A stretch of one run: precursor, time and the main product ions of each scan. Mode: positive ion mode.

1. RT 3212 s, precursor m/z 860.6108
|Ion m/z|I|
|-----|-----|
|184.0138|100|
|526.3532|2|
|574.3835|3|
|578.8207|2|
|596.4736|3|
|633.5239|3|
|675.5857|11|
|762.7074|3|
|773.6100|8|
|842.7626|3|

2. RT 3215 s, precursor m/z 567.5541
|Ion m/z|I|
|-----|-----|
|163.0303|6|
|172.8831|7|
|266.3146|13|
|269.1616|9|
|284.8864|13|
|319.8607|8|
|329.1302|9|
|368.3393|7|
|425.4787|6|
|457.4267|16|
|463.4965|14|
|495.3366|30|
|509.6716|25|
|549.5584|100|
|552.2098|20|
|558.9804|14|

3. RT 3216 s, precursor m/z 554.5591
|Ion m/z|I|
|-----|-----|
|188.8560|20|
|272.2677|31|
|286.1805|8|
|347.8425|12|
|367.6919|12|
|419.1287|38|
|482.4735|36|
|498.4544|100|
|499.0947|34|
|518.4391|24|

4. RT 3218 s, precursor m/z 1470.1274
|Ion m/z|I|
|-----|-----|
|734.6942|100|
|735.5830|100|
|736.5514|24|
|748.6166|13|
|749.5941|17|
|750.5662|4|
|917.6241|4|
|918.6489|7|
|1410.0852|4|
|1411.1354|2|

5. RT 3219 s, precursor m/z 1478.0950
|Ion m/z|I|
|-----|-----|
|561.6793|2|
|734.5990|75|
|735.6539|30|
|736.6326|5|
|742.6527|16|
|743.6376|25|
|744.6184|100|
|748.6318|12|
|749.6501|2|
|757.9053|8|
|758.7256|3|
|917.6301|6|
|918.6187|3|
|926.8315|2|
|927.7463|5|
|1419.1653|7|

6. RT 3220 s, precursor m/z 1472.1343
|Ion m/z|I|
|-----|-----|
|124.9995|4|
|184.0728|100|
|185.0765|20|
|186.0772|11|

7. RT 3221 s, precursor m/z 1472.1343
|Ion m/z|I|
|-----|-----|
|734.6050|22|
|735.7037|100|
|736.6676|64|
|737.6815|72|
|738.5570|37|
|749.9864|30|
|750.9230|12|
|751.7715|20|
|791.2837|5|
|809.7202|11|
|820.8833|4|
|918.5712|3|
|919.5929|7|
|920.8136|8|
|939.4532|3|
|1344.0795|4|
|1398.9958|5|
|1413.4004|10|

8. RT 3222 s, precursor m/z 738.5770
|Ion m/z|I|
|-----|-----|
|124.9995|3|
|184.0729|100|
|185.0765|42|
|186.0772|43|
|187.0806|10|

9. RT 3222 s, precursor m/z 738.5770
|Ion m/z|I|
|-----|-----|
|183.9398|100|
|185.0436|51|
|185.9977|39|
|187.0312|13|
|188.0569|2|
|297.9118|2|
|479.4393|4|
|481.3579|2|
|614.5382|3|
|725.4293|3|

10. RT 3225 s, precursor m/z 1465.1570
|Ion m/z|I|
|-----|-----|
|597.8738|10|
|731.7437|84|
|734.6866|100|
|748.7634|15|
|917.6118|74|
|985.7416|12|
|993.5939|11|
|1060.7478|10|
|1061.3804|10|
|1098.2272|11|
|1245.0640|21|
|1257.7136|29|
|1271.7902|9|
|1345.7384|33|
|1351.5930|23|
|1358.2660|15|
|1430.9896|15|
|1448.0146|17|

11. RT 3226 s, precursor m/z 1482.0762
|Ion m/z|I|
|-----|-----|
|734.5876|100|
|735.7229|82|
|736.5872|48|
|737.6411|17|
|746.7263|43|
|748.0336|39|
|748.7150|54|
|749.7378|41|
|761.5842|13|
|932.6262|10|
|986.6992|8|
|1057.4469|8|
|1095.9907|17|
|1114.8503|22|
|1115.9396|28|
|1230.3447|10|
|1423.0027|9|
|1470.3322|26|

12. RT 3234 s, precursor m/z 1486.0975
|Ion m/z|I|
|-----|-----|
|488.9525|13|
|695.4980|18|
|735.5454|15|
|736.7716|23|
|750.5916|14|
|753.6566|49|
|754.7438|45|
|755.6580|18|
|756.4877|53|
|895.0625|16|
|1039.4983|16|
|1120.2677|100|
|1211.4773|39|
|1306.6743|22|
|1327.4303|15|
|1449.9630|22|
|1468.1750|16|
|1469.5492|21|

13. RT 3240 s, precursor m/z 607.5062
|Ion m/z|I|
|-----|-----|
|129.1387|100|
|135.1532|28|
|145.0957|34|
|189.0732|29|
|201.2242|16|
|219.1763|43|
|221.0184|12|
|268.3011|31|
|274.9912|25|
|287.2602|42|
|302.6878|20|
|379.3263|24|
|435.1700|58|
|477.4432|36|
|491.4568|74|
|504.1941|18|
|528.6359|13|
|589.4883|29|

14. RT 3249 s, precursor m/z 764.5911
|Ion m/z|I|
|-----|-----|
|124.9995|4|
|184.0728|100|
|185.0765|41|
|186.0772|44|
|187.0806|9|

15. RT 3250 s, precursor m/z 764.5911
|Ion m/z|I|
|-----|-----|
|183.9906|100|
|184.9536|51|
|186.0143|55|
|187.0543|19|
|188.0979|4|
|241.2430|3|
|482.3535|5|
|499.5133|3|
|623.5442|19|
|667.5402|3|
|721.3180|7|

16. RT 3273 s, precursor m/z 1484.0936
|Ion m/z|I|
|-----|-----|
|420.8638|10|
|576.8129|17|
|601.1838|43|
|760.5743|100|
|761.8805|22|
|871.1893|26|
|881.4718|11|
|883.3315|11|
|1105.8588|12|
|1192.7899|12|
|1257.5348|15|
|1320.4550|12|
|1340.3792|16|
|1350.3479|16|
|1380.0112|13|
|1380.7189|15|
|1406.1431|34|
|1455.9891|18|

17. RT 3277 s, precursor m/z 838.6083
|Ion m/z|I|
|-----|-----|
|184.0234|100|
|185.0512|35|
|186.0100|20|
|651.5204|3|
|652.5636|4|
|653.6285|49|
|740.6819|6|
|820.8354|2|

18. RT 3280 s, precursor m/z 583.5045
|Ion m/z|I|
|-----|-----|
|149.0814|5|
|169.1521|6|
|203.1275|10|
|229.7502|9|
|269.2545|29|
|279.2835|100|
|285.1642|22|
|327.3817|16|
|333.1675|5|
|368.9914|6|
|475.7699|26|
|491.5710|24|
|492.5258|9|
|499.6878|5|
|510.4802|13|
|519.6512|5|
|529.4175|13|
|565.6138|23|

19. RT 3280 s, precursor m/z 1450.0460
|Ion m/z|I|
|-----|-----|
|361.2142|12|
|362.3301|7|
|364.1612|32|
|365.2583|16|
|366.2183|3|
|583.5670|8|
|584.5256|9|
|585.4854|4|
|706.5610|3|
|707.5502|6|
|708.4643|2|
|723.7144|4|
|724.5383|62|
|725.5745|100|
|726.5235|56|
|946.9788|8|
|947.8057|19|
|948.8652|17|

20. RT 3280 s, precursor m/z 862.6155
|Ion m/z|I|
|-----|-----|
|184.0579|100|
|185.0428|31|
|186.0480|13|
|282.1067|3|
|336.8854|7|
|533.5955|3|
|551.3168|15|
|620.5204|5|
|655.6451|2|
|677.8226|6|
|775.5845|7|
|781.7830|7|
|801.1503|3|

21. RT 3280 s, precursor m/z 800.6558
|Ion m/z|I|
|-----|-----|
|124.9997|6|
|139.0157|3|
|184.0728|100|
|185.0765|19|
|186.0780|7|
|198.0883|25|

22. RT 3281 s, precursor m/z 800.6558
|Ion m/z|I|
|-----|-----|
|184.0605|69|
|198.1065|82|
|234.2180|14|
|361.3294|19|
|416.4269|14|
|490.3380|13|
|575.6958|14|
|603.6951|26|
|637.5983|17|
|658.6708|10|
|659.7043|24|
|676.6022|57|
|739.6072|15|
|741.7072|15|
|757.6381|64|
|759.8293|10|
|782.7845|100|
|783.4004|9|

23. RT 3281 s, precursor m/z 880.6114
|Ion m/z|I|
|-----|-----|
|228.9231|41|
|230.1266|7|
|305.1205|11|
|370.4051|7|
|440.1385|6|
|504.3770|14|
|595.8945|11|
|619.0553|22|
|632.2290|9|
|672.6301|22|
|739.6248|36|
|793.5383|100|
|807.2838|17|
|824.4761|34|
|837.4606|24|
|852.5715|6|
|862.0403|17|

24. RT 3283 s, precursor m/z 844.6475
|Ion m/z|I|
|-----|-----|
|215.1909|35|
|237.8061|46|
|259.1570|51|
|266.1251|43|
|429.4266|31|
|466.1810|35|
|498.1880|40|
|517.7341|32|
|518.7817|81|
|578.5049|54|
|607.1396|27|
|707.3333|37|
|745.1875|33|
|784.4244|100|
|787.5796|23|
|801.1057|51|
|813.3339|48|
|825.8644|66|

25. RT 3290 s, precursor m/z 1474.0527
|Ion m/z|I|
|-----|-----|
|361.2682|8|
|364.1998|24|
|387.4478|8|
|390.2986|20|
|484.3968|3|
|583.6580|7|
|608.6221|2|
|609.6520|20|
|724.5555|60|
|725.5640|5|
|732.6794|6|
|750.5970|100|
|782.4427|2|
|865.6440|3|
|946.7242|6|
|972.7505|15|
|1438.5245|3|

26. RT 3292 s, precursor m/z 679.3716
|Ion m/z|I|
|-----|-----|
|129.0862|15|
|138.0911|12|
|159.0006|8|
|166.1187|24|
|171.1174|9|
|224.9891|24|
|232.9620|13|
|250.1870|27|
|254.0612|6|
|369.4377|18|
|438.5205|15|
|501.2318|6|
|552.6106|10|
|581.5945|20|
|605.6553|36|
|639.4075|9|
|651.8795|100|
|653.5927|27|

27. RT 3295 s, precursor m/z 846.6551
|Ion m/z|I|
|-----|-----|
|341.0929|38|
|395.4698|28|
|462.1953|48|
|520.3042|31|
|562.4558|100|
|565.4442|27|
|568.5320|42|
|576.3717|33|
|605.5406|45|
|617.7106|70|
|627.6080|45|
|651.5551|63|
|661.7413|68|
|689.5769|37|
|749.6342|80|
|776.0895|27|
|788.0454|52|
|792.8868|46|

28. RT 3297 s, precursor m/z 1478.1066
|Ion m/z|I|
|-----|-----|
|496.5971|18|
|509.3268|13|
|673.3043|13|
|718.9283|34|
|859.0631|14|
|931.2448|19|
|1054.1525|22|
|1107.3159|16|
|1187.0647|25|
|1216.5991|15|
|1234.6538|37|
|1392.4229|22|
|1394.8334|100|
|1413.5668|62|
|1419.2727|21|
|1427.0447|21|
|1449.5852|29|
|1459.6976|35|

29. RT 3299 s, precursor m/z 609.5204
|Ion m/z|I|
|-----|-----|
|124.8856|15|
|147.1218|69|
|183.1014|21|
|250.1913|50|
|254.2825|100|
|279.2337|56|
|345.2238|13|
|356.9753|44|
|378.2735|60|
|381.3800|86|
|448.4913|42|
|493.1724|20|
|517.6000|27|
|536.8667|16|
|549.6713|58|
|553.2886|60|

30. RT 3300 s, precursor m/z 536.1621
|Ion m/z|I|
|-----|-----|
|147.0654|4|
|149.0446|66|
|167.0551|14|
|221.0839|14|
|223.0631|12|
|225.0426|5|
|239.0945|6|
|281.0507|86|
|299.0612|100|
|326.9649|7|
|341.0171|11|
|344.9759|29|
|355.0694|3|
|359.0279|17|
|415.0358|43|

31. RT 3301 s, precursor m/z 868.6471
|Ion m/z|I|
|-----|-----|
|327.2917|3|
|428.3091|2|
|490.4081|4|
|502.4691|3|
|504.5157|19|
|578.5966|4|
|627.6622|4|
|673.3990|2|
|685.4883|3|
|727.5983|100|
|728.4767|12|
|770.7955|12|
|855.6246|6|

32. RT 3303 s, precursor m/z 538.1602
|Ion m/z|I|
|-----|-----|
|149.0445|100|
|150.0433|13|
|151.0412|29|
|167.0551|20|
|221.0838|14|
|223.0650|11|
|281.0503|65|
|282.0507|25|
|283.0475|66|
|299.0608|68|
|300.0615|31|
|301.0581|81|
|343.0144|10|
|344.9743|13|
|345.9753|10|
|346.9730|32|
|361.0253|17|
|417.0334|47|

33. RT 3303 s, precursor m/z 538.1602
|Ion m/z|I|
|-----|-----|
|281.0237|8|
|282.0541|4|
|283.0386|12|
|505.1451|35|
|520.0678|3|
|521.1387|100|

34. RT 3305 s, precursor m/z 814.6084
|Ion m/z|I|
|-----|-----|
|124.9994|4|
|184.0728|100|
|185.0765|39|
|186.0772|38|
|187.0806|8|

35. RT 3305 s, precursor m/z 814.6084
|Ion m/z|I|
|-----|-----|
|183.9528|100|
|184.9470|60|
|186.0069|48|
|187.1100|9|
|546.3849|2|
|629.6558|6|
|673.4734|2|
|716.6633|5|
|717.3306|4|
|771.7292|5|

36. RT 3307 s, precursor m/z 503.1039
|Ion m/z|I|
|-----|-----|
|147.0653|7|
|149.0444|100|
|167.0549|19|
|221.0838|15|
|239.0940|5|
|281.0504|43|
|283.0307|4|
|299.0608|50|
|324.9858|2|
|326.9643|9|
|341.0168|5|
|344.9754|39|
|359.0270|7|
|415.0334|2|

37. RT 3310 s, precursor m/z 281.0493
|Ion m/z|I|
|-----|-----|
|245.2263|1|
|246.2296|1|
|263.2370|1|
|264.2394|1|
|265.0194|15|
|266.9985|2|
|281.0507|100|

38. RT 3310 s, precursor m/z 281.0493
|Ion m/z|I|
|-----|-----|
|77.1108|82|
|179.1960|49|
|196.2132|69|
|245.1482|82|
|253.0299|100|
|272.7956|77|

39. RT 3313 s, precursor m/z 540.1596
|Ion m/z|I|
|-----|-----|
|149.0444|74|
|150.0433|19|
|151.0411|60|
|167.0551|16|
|281.0500|24|
|282.0508|23|
|283.0473|79|
|284.0481|23|
|285.0445|31|
|299.0611|27|
|300.0609|25|
|301.0578|100|
|302.0585|28|
|303.0552|37|
|346.9730|27|
|348.9692|19|
|417.0337|17|
|419.0319|48|

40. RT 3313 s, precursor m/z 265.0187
|Ion m/z|I|
|-----|-----|
|95.0854|3|
|97.1010|2|
|109.1010|2|
|121.1009|2|
|135.1166|2|
|222.9762|2|
|247.2415|3|
|265.0192|100|

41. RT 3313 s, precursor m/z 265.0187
|Ion m/z|I|
|-----|-----|
|97.1360|7|
|111.1181|8|
|123.1601|7|
|135.0757|3|
|137.1080|7|
|151.1838|11|
|163.1517|13|
|165.1303|3|
|177.1880|8|
|181.1536|3|
|223.2708|4|
|229.1672|5|
|247.2127|100|

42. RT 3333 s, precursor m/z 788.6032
|Ion m/z|I|
|-----|-----|
|184.0442|100|
|185.0742|53|
|186.1013|10|
|225.2591|4|
|231.9845|4|
|276.9767|4|
|311.3332|8|
|423.2358|3|
|508.2673|10|
|585.5203|2|
|710.6727|2|
|729.8518|2|
|774.5085|2|

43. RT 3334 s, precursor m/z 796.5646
|Ion m/z|I|
|-----|-----|
|184.0153|63|
|627.6391|12|
|635.5900|2|
|651.5079|4|
|652.6991|2|
|653.6317|47|
|654.5740|32|
|655.5607|100|
|656.3752|7|
|737.4918|6|
|778.6359|2|

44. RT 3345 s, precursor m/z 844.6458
|Ion m/z|I|
|-----|-----|
|269.1619|3|
|427.4175|3|
|460.7271|3|
|552.2611|5|
|564.2502|8|
|628.4081|3|
|635.5573|11|
|657.6979|8|
|703.5983|100|
|722.7085|3|
|746.8778|15|
|747.5480|5|
|782.0995|6|
|784.7086|6|
|788.6240|5|
|801.6982|3|
|817.5979|6|
|827.0555|7|

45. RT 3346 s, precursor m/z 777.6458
|Ion m/z|I|
|-----|-----|
|183.9943|78|
|185.1494|15|
|186.0983|7|
|229.8977|15|
|328.3784|17|
|330.3935|6|
|353.1482|13|
|479.6820|10|
|494.4356|7|
|507.2576|14|
|522.5087|20|
|637.6274|100|
|652.5392|13|
|715.2452|10|
|734.3508|14|
|740.6644|10|
|749.2330|9|
|775.4490|8|

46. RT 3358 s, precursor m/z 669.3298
|Ion m/z|I|
|-----|-----|
|277.2679|11|
|295.2672|92|
|339.9859|31|
|650.2316|2|
|652.2076|100|

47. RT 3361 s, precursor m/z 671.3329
|Ion m/z|I|
|-----|-----|
|295.2663|35|
|296.3194|21|
|297.3133|21|
|340.0005|7|
|340.9333|3|
|341.9790|16|
|652.3839|3|
|654.2854|100|

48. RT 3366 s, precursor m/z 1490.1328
|Ion m/z|I|
|-----|-----|
|603.4280|15|
|604.5537|11|
|645.1504|11|
|720.8035|15|
|744.6040|75|
|745.9730|34|
|746.6571|100|
|770.9319|15|
|771.6223|18|
|831.6852|13|
|929.8645|9|
|1151.8134|9|
|1269.8866|10|
|1363.0106|10|
|1425.8639|39|
|1431.1664|39|
|1469.9260|10|
|1472.9252|12|

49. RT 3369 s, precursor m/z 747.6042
|Ion m/z|I|
|-----|-----|
|183.9651|100|
|185.0730|11|
|606.5718|2|
|649.5287|34|
|650.5598|3|

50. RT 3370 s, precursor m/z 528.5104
|Ion m/z|I|
|-----|-----|
|262.2612|100|
|263.2768|3|
|469.3840|3|

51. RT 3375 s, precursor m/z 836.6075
|Ion m/z|I|
|-----|-----|
|183.9973|100|
|403.3113|3|
|476.2184|3|
|570.5376|3|
|651.4333|14|
|652.0476|3|
|653.4995|3|
|738.4342|3|
|777.5823|20|

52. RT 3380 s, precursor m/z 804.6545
|Ion m/z|I|
|-----|-----|
|345.2424|9|
|363.3439|4|
|391.3776|13|
|392.2068|7|
|471.5554|5|
|619.4637|5|
|624.6675|100|
|626.5739|22|
|642.5803|30|
|663.7664|10|
|680.6638|9|
|692.5852|8|
|724.8790|5|
|745.6686|19|
|774.7323|6|
|778.4276|5|
|786.6132|47|
|792.2421|19|

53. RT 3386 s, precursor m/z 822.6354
|Ion m/z|I|
|-----|-----|
|183.9904|100|
|185.0125|4|
|186.0285|2|
|639.5634|3|
|642.7304|14|
|660.6954|3|
|681.7554|2|
|763.4990|8|

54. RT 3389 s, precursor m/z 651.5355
|Ion m/z|I|
|-----|-----|
|145.1125|13|
|159.1205|9|
|163.1003|9|
|171.1840|33|
|173.1207|15|
|223.0737|9|
|225.2497|9|
|236.1025|16|
|239.2422|19|
|254.1679|9|
|265.2129|11|
|341.2281|100|
|349.2314|13|
|367.2977|15|
|369.1770|8|
|475.4549|10|
|541.5662|9|
|633.7510|28|

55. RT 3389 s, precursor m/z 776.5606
|Ion m/z|I|
|-----|-----|
|124.9995|3|
|184.0729|100|
|185.0766|22|
|186.0773|9|
|292.2992|2|
|313.2732|3|
|385.2729|5|
|387.2882|10|
|390.2756|3|

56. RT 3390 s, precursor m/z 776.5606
|Ion m/z|I|
|-----|-----|
|184.0555|53|
|185.0657|7|
|313.3550|18|
|364.2715|9|
|385.3171|18|
|387.4069|21|
|390.2799|73|
|392.3488|73|
|508.2307|6|
|551.5568|28|
|606.8578|6|
|635.6164|17|
|652.6302|18|
|653.7405|13|
|717.7823|8|
|733.5890|30|
|758.6283|53|
|776.5555|100|

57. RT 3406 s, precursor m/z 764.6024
|Ion m/z|I|
|-----|-----|
|184.0166|100|
|185.0238|29|
|186.0292|12|

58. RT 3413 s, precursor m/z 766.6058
|Ion m/z|I|
|-----|-----|
|124.9995|3|
|184.0730|100|
|185.0766|41|
|186.0773|45|
|187.0806|10|

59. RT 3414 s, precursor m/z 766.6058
|Ion m/z|I|
|-----|-----|
|184.1610|76|
|185.0325|31|
|186.1237|100|
|202.8056|15|
|285.9423|14|
|317.0565|20|
|425.1740|19|
|455.2694|14|
|509.8799|19|
|527.0743|19|
|543.5204|22|
|561.8197|16|
|604.4612|29|
|610.7362|16|
|612.8845|17|
|686.3088|23|
|709.6379|37|
|710.3612|40|

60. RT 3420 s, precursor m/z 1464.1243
|Ion m/z|I|
|-----|-----|
|654.7881|40|
|886.7073|68|
|889.8907|40|
|1014.6558|51|
|1250.2932|36|
|1260.4377|46|
|1304.1661|31|
|1305.9862|100|
|1307.2528|54|
|1353.4578|100|
|1365.0996|34|
|1380.0101|52|
|1389.5093|71|
|1414.0414|50|
|1428.9629|40|
|1436.0096|50|
|1445.4814|32|
|1462.5109|40|

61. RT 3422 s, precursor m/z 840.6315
|Ion m/z|I|
|-----|-----|
|183.9875|100|
|185.0674|43|
|186.2291|5|
|295.7090|10|
|355.9555|8|
|526.2031|9|
|530.9311|17|
|535.0424|9|
|557.0171|6|
|588.0284|6|
|646.6702|5|
|690.7834|16|
|709.6847|12|
|766.9570|11|
|794.8281|7|
|806.3313|5|
|812.9294|11|
|837.8823|8|

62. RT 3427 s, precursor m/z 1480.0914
|Ion m/z|I|
|-----|-----|
|285.7566|45|
|385.4119|34|
|386.1927|29|
|392.4298|27|
|776.3412|58|
|777.5225|91|
|778.7000|79|
|780.4184|34|
|1001.0182|39|
|1185.6538|28|
|1207.2610|35|
|1237.7206|25|
|1263.0552|28|
|1335.7181|100|
|1349.3667|48|
|1415.2671|34|
|1445.4186|29|
|1476.7897|32|

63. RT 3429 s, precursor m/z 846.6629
|Ion m/z|I|
|-----|-----|
|377.0898|55|
|393.6591|100|
|538.7656|98|
|541.2189|56|
|551.9247|61|
|583.7694|74|
|645.1241|77|
|696.1711|86|
|705.4382|73|
|711.1919|79|
|731.7324|64|
|753.9232|67|
|771.6141|68|
|782.1953|57|
|804.8186|58|
|806.5638|60|
|821.4033|54|
|842.7611|88|

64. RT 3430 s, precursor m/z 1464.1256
|Ion m/z|I|
|-----|-----|
|283.1994|27|
|542.1935|25|
|543.1953|22|
|551.2076|38|
|611.1835|27|
|672.5232|28|
|860.8450|22|
|995.8134|31|
|1154.3704|23|
|1257.0504|33|
|1283.1084|35|
|1321.2903|70|
|1360.7644|23|
|1370.9613|21|
|1394.1584|29|
|1397.5352|24|
|1403.9188|100|
|1444.7975|49|

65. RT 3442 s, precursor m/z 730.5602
|Ion m/z|I|
|-----|-----|
|222.1787|6|
|227.8793|4|
|263.8857|5|
|267.1228|6|
|280.7159|5|
|317.7664|8|
|340.3740|24|
|390.3016|61|
|391.2820|100|
|392.4387|95|
|406.2242|5|
|419.1865|5|
|421.8681|7|
|589.8402|6|
|608.6931|4|
|691.6255|5|
|711.5636|9|
|712.7563|26|

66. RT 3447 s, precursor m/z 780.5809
|Ion m/z|I|
|-----|-----|
|97.1003|7|
|117.9624|7|
|121.1361|5|
|183.8217|5|
|252.2678|21|
|253.2013|7|
|264.2676|100|
|282.2733|10|
|292.9721|8|
|331.9396|6|
|424.7193|7|
|529.8850|6|
|600.5641|10|
|669.1954|7|
|704.0446|8|

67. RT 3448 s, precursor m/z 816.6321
|Ion m/z|I|
|-----|-----|
|184.0061|100|
|185.0416|17|
|186.0233|6|
|271.8763|2|
|309.8959|2|
|312.0079|2|
|388.7063|3|
|506.4442|2|
|636.6934|4|
|646.3123|2|
|675.5743|15|
|718.7650|3|
|737.8575|3|
|773.5432|11|
|789.6152|4|
|798.6890|5|
|801.5350|3|

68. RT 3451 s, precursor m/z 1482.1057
|Ion m/z|I|
|-----|-----|
|730.5520|32|
|1183.2039|34|
|1199.7285|59|
|1204.6588|39|
|1258.6295|32|
|1259.9093|46|
|1266.0282|53|
|1299.0553|38|
|1315.9957|60|
|1338.4750|47|
|1342.3396|73|
|1350.1329|30|
|1350.8751|100|
|1371.9297|32|
|1394.9075|35|
|1414.2360|36|
|1416.7186|38|
|1464.0527|37|

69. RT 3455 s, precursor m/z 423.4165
|Ion m/z|I|
|-----|-----|
|123.1396|2|
|125.0685|3|
|139.1209|4|
|195.1842|3|
|205.1703|5|
|209.2285|3|
|213.1685|3|
|236.2009|2|
|251.2171|5|
|301.2788|2|
|341.0238|2|
|349.4229|20|
|369.4037|100|
|375.1002|3|

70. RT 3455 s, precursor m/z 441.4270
|Ion m/z|I|
|-----|-----|
|121.1261|36|
|130.9505|32|
|132.9388|15|
|143.1635|28|
|164.9580|13|
|210.9917|16|
|216.1071|12|
|220.8310|16|
|233.1313|22|
|258.2945|12|
|302.2128|14|
|343.0732|16|
|346.8583|19|
|369.9315|15|
|378.4258|27|
|383.8979|24|
|398.2044|41|
|441.4238|100|

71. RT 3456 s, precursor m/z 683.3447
|Ion m/z|I|
|-----|-----|
|141.1501|34|
|144.0154|25|
|285.0921|33|
|334.7343|24|
|340.1064|31|
|343.3868|69|
|375.7861|27|
|400.7113|28|
|416.3837|21|
|474.0641|47|
|521.5897|23|
|563.5481|100|
|579.6136|21|
|585.6569|30|
|591.1743|34|
|602.9598|25|
|642.6969|29|
|664.7597|21|

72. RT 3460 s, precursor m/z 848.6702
|Ion m/z|I|
|-----|-----|
|184.1150|18|
|294.7697|14|
|341.7900|21|
|421.8249|21|
|518.3224|22|
|533.7281|14|
|548.9476|25|
|566.2824|30|
|575.9276|15|
|630.7797|16|
|692.5897|15|
|725.5891|18|
|789.7424|13|
|795.9988|16|
|809.3856|18|
|831.6260|20|
|840.3058|21|
|848.6807|100|

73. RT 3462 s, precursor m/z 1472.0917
|Ion m/z|I|
|-----|-----|
|289.2341|5|
|361.2106|15|
|392.2415|25|
|579.5168|100|
|611.5891|6|
|720.6816|52|
|734.3269|10|
|751.8892|13|
|752.6105|94|
|970.9675|20|
|1273.5354|5|
|1392.1268|5|
|1414.7570|6|
|1433.3984|5|
|1437.4122|4|
|1444.9707|12|
|1453.9086|5|
|1457.4955|8|

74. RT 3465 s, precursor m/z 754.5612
|Ion m/z|I|
|-----|-----|
|361.2930|16|
|362.2704|26|
|363.2958|16|
|365.4042|2|
|390.2997|9|
|392.3318|68|
|393.3275|100|
|394.3051|57|
|574.6924|5|
|592.6404|3|
|613.6113|7|
|736.5958|30|

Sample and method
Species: Mus musculus
Acquired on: LTQ Orbitrap Velos
This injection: extract: MPLEx chloroform/methanol, lipid phase; time: 6 days; material: brain cortex; strain: C57BL/6J; method: LC-MS/MS lipidomics, positive mode, C18 150 mm; treatment: wild-type West Nile virus
Title: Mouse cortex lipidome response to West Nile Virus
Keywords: omics, lipidomics, WNV
